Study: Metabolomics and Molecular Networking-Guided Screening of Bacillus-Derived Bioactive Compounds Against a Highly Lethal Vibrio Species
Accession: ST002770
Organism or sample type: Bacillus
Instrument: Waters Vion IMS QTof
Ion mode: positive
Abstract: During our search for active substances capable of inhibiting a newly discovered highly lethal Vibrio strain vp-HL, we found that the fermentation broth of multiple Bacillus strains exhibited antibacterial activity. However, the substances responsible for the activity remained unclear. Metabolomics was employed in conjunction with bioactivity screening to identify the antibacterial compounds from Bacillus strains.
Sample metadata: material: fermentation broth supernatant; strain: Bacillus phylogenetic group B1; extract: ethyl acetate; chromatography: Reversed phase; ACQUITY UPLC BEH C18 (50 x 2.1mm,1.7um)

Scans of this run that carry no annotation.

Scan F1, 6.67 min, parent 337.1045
277.253 -- 100

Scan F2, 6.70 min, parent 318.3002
270.280 -- 100

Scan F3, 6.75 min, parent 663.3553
261.029 -- 1; 299.259 -- 12; 455.107 -- 2; 663.356 -- 100

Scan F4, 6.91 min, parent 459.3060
186.149 -- 8; 254.137 -- 21; 276.118 -- 5; 315.126 -- 9; 368.204 -- 100

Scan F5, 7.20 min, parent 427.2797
186.149 -- 41; 250.142 -- 17; 254.137 -- 100; 367.221 -- 29

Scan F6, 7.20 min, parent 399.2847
186.149 -- 41; 250.142 -- 17; 254.137 -- 100; 367.221 -- 29

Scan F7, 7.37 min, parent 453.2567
151.033 -- 100

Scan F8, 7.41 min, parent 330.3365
296.295 -- 100; 330.337 -- 16

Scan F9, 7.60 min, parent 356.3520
338.342 -- 46; 356.351 -- 100

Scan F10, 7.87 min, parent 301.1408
301.141 -- 100

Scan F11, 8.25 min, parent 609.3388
177.128 -- 1; 609.339 -- 100

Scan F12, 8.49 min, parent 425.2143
365.194 -- 52; 425.215 -- 100

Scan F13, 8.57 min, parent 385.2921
312.362 -- 28; 385.294 -- 100

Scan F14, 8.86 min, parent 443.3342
400.313 -- 5; 443.335 -- 100

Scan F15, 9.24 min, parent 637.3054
439.203 -- 7; 495.570 -- 3; 522.596 -- 25; 525.181 -- 68; 559.518 -- 50; 581.243 -- 100; 587.549 -- 57

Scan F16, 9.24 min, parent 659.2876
551.329 -- 15; 631.538 -- 3; 649.417 -- 2; 659.287 -- 100

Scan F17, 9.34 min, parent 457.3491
413.324 -- 26; 457.350 -- 100

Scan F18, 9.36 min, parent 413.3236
413.324 -- 100

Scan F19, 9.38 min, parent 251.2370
184.889 -- 100

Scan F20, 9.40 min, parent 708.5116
295.195 -- 2; 353.266 -- 43; 413.267 -- 12; 495.267 -- 79; 551.329 -- 47; 607.392 -- 27; 659.567 -- 7; 663.456 -- 11; 685.436 -- 100

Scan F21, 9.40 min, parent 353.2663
295.195 -- 100

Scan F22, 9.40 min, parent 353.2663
295.195 -- 5; 311.312 -- 3; 313.274 -- 3; 337.234 -- 4; 353.266 -- 100

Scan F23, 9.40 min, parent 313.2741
295.195 -- 100

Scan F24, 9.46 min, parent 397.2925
283.264 -- 90; 320.866 -- 100; 345.197 -- 33

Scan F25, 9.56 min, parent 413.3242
320.866 -- 17; 399.312 -- 10; 413.326 -- 100

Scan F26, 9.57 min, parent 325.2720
184.890 -- 100

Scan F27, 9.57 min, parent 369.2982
312.326 -- 100; 320.866 -- 26

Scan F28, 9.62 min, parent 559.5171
254.249 -- 68; 283.285 -- 37; 306.278 -- 6; 311.294 -- 24; 443.311 -- 100; 457.349 -- 10; 495.572 -- 26; 525.179 -- 4; 546.492 -- 25

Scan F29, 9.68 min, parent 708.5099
551.329 -- 34; 607.392 -- 26; 608.395 -- 16; 613.565 -- 4; 660.573 -- 2; 685.436 -- 100

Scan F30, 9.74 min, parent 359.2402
359.243 -- 100

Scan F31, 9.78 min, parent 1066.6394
455.287 -- 4; 667.440 -- 4; 685.439 -- 45; 699.465 -- 7; 823.511 -- 7; 923.610 -- 3; 1004.667 -- 6; 1022.674 -- 40; 1030.644 -- 5; 1044.656 -- 100; 1047.663 -- 3; 1058.669 -- 4; 1064.723 -- 65; 1066.639 -- 22

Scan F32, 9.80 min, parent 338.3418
158.964 -- 73; 200.953 -- 100; 252.877 -- 70

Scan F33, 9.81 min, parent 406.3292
158.964 -- 73; 200.953 -- 100

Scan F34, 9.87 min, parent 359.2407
359.247 -- 100

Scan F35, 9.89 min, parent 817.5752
531.486 -- 43; 580.435 -- 10; 641.151 -- 31; 647.420 -- 100; 649.423 -- 12; 683.139 -- 11; 701.403 -- 9; 709.138 -- 10; 727.363 -- 11; 729.370 -- 10; 765.501 -- 16; 787.610 -- 12; 790.542 -- 12; 815.542 -- 8

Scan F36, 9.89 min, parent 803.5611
141.114 -- 7; 531.486 -- 8; 573.162 -- 4; 579.432 -- 6; 591.371 -- 3; 641.151 -- 6; 647.420 -- 18; 649.423 -- 2; 663.455 -- 100; 761.547 -- 2; 765.501 -- 3; 787.610 -- 2; 790.542 -- 2; 793.506 -- 2

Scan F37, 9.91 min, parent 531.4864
228.231 -- 4; 254.249 -- 36; 302.215 -- 6; 369.200 -- 15; 370.202 -- 3; 401.262 -- 5; 417.247 -- 3; 429.295 -- 33; 437.187 -- 55; 457.327 -- 4; 485.358 -- 9; 494.566 -- 6; 510.336 -- 4; 531.487 -- 100

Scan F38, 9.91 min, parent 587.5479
254.249 -- 44; 299.303 -- 10; 302.215 -- 8; 308.295 -- 8; 309.327 -- 10; 311.294 -- 12; 327.079 -- 9; 383.141 -- 26; 401.262 -- 7; 411.188 -- 15; 439.203 -- 100; 494.566 -- 8; 560.521 -- 76; 573.533 -- 34

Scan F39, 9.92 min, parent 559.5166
282.280 -- 39; 311.294 -- 10; 370.202 -- 3; 383.141 -- 21; 388.253 -- 3; 401.262 -- 5; 411.188 -- 12; 417.247 -- 3; 437.187 -- 55; 457.327 -- 4; 485.358 -- 9; 494.566 -- 6; 513.390 -- 8; 531.487 -- 100

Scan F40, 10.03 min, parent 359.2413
226.952 -- 100

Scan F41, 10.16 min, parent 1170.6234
709.512 -- 2; 937.621 -- 3; 1018.680 -- 8; 1036.690 -- 45; 1058.672 -- 100; 1080.654 -- 20; 1102.636 -- 14; 1124.618 -- 3

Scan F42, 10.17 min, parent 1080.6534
455.288 -- 2; 596.426 -- 2; 667.440 -- 3; 685.447 -- 22; 709.512 -- 2; 937.621 -- 3; 1018.680 -- 8; 1036.690 -- 45; 1044.658 -- 3; 1058.672 -- 100; 1080.654 -- 20

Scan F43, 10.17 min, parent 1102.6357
1058.672 -- 100; 1102.636 -- 14

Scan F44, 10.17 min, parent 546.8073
359.242 -- 100; 389.251 -- 53; 497.259 -- 51

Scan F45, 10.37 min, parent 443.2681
323.226 -- 100; 350.895 -- 4
